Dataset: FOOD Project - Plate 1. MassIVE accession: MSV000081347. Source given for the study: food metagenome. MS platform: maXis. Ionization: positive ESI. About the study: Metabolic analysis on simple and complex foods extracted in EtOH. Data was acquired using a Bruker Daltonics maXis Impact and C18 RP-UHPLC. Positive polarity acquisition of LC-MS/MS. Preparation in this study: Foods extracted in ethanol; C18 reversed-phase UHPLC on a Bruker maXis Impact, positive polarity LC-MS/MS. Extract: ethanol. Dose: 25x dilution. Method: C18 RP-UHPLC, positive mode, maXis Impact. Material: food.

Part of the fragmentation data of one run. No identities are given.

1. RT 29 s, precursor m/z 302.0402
140.0352(999)
122.0249(289)
189.0051(149)
141.0365(125)
143.0051(118)
137.0284(80)
176.9847(72)
119.0192(70)
161.0121(64)
128.0249(62)
174.0172(61)
162.9693(60)
114.0585(56)
120.0039(56)
202.9617(55)
206.0238(55)

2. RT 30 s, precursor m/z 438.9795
231.0835(999)
229.0323(750)
176.9841(141)
158.9738(138)
264.9653(117)
130.9796(114)
216.9817(109)
230.0338(98)
219.9650(90)
150.9696(81)
178.9614(73)
132.9597(68)
202.9637(68)
174.9696(67)
217.0174(61)
199.0053(58)
148.9789(55)
231.0414(52)
232.0868(49)
228.9851(47)
244.9741(46)
191.9730(46)

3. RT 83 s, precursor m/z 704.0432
644.0118(999)
645.0163(157)
643.9473(102)
602.0243(55)

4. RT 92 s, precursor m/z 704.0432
644.0096(999)
645.0154(135)
622.0349(60)
602.0264(49)

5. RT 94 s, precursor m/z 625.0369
622.0291(999)
623.0318(193)
540.0063(101)
558.0164(38)
477.9891(37)

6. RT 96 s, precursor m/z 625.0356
622.0291(999)
623.0319(192)
540.0062(103)
477.9897(39)
558.0160(36)

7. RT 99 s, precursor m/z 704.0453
644.0132(999)
645.0159(234)
602.0158(113)
622.0297(55)

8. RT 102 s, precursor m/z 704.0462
644.0097(999)
645.0148(191)
602.0258(131)

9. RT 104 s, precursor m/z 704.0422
644.0138(999)
645.0178(160)
602.0198(82)
643.9146(49)

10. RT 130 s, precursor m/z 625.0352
622.0292(999)
623.0323(191)
540.0056(106)
477.9901(38)
558.0161(38)

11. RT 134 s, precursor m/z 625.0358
622.0292(999)
623.0320(187)
540.0057(104)
477.9886(37)
558.0165(32)

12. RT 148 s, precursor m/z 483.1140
153.0185(999)
195.0294(380)
303.0487(196)
321.0606(170)
154.0225(120)
196.0309(77)
318.0688(63)
317.0650(56)
219.0277(54)
139.0410(53)
167.0339(42)
304.0535(41)
127.0411(35)
